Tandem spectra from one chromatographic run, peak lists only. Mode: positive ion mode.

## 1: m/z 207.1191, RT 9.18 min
83.0555	6
84.0491	6
113.0220	7
124.0867	45
125.0916	5
136.0481	6
148.0852	33
150.0646	18
162.0551	4
164.1059	6
165.1112	74
166.1007	17
166.1223	15
184.8445	7
207.1225	100

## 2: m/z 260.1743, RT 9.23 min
90.9753	38
146.0672	25
147.0647	25
152.1274	13
174.9777	11
175.0370	16
175.0630	100
176.0585	60
177.0674	17
188.0680	77
189.0755	19
202.0920	24
220.1086	13

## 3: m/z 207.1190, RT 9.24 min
83.0591	10
124.0832	6
148.0857	33
150.0631	9
152.0547	4
165.1127	44
166.0967	33
168.0740	6
205.1455	8
207.1229	100

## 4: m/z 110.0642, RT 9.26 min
86.5058	100

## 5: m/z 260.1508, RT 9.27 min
90.9762	44
118.1110	17
146.0918	18
152.0202	30
160.0849	11
167.0842	14
175.0607	100
176.0645	31
188.0705	39
191.0324	23
199.0607	13

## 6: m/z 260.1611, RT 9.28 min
90.9743	4
135.0905	2
146.0588	3
147.0690	2
175.0647	9
176.0606	2
178.0975	2
189.1151	3
190.0808	2
200.1019	2
202.1303	2
203.1543	2
208.9048	2
218.1219	3
242.0823	3
243.1679	2
257.1910	4
260.1643	100

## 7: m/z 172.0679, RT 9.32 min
130.0231	5
130.0601	100
172.0714	45

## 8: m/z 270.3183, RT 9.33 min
83.0839	33
105.0027	42
106.0712	50
121.0752	48
123.1165	46
130.0636	100
149.0727	40
172.0872	69
179.0531	83
184.1247	50
184.8770	40
212.0366	67
221.1750	54
254.1302	35

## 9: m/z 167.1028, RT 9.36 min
82.0621	3
84.0534	4
85.0375	6
85.0645	3
97.0791	4
123.0938	2
124.0857	100
125.0880	23
126.0421	3
150.0692	2
151.0118	3
164.1236	3

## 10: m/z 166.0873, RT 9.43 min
83.0587	3
84.0423	3
84.0625	4
122.0730	2
123.0922	2
124.0860	100
125.0703	7
148.0827	4
149.0780	2

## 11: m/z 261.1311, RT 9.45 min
88.0688	5
109.1186	7
118.0608	4
125.0822	6
130.0563	4
147.0685	4
159.0425	5
159.9713	5
175.0607	28
176.0678	5
177.1265	3
198.1842	4
202.0878	5
261.1301	100

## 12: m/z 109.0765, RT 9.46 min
108.0767	12
109.0743	100
109.0991	5

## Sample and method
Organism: Homo sapiens
Acquired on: maXis impact HD
Material: stool (fecal swab)
Method: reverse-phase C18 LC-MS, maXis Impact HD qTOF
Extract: 90% ethanol-water
Title: American Gut Phase 1 - Metabolomics
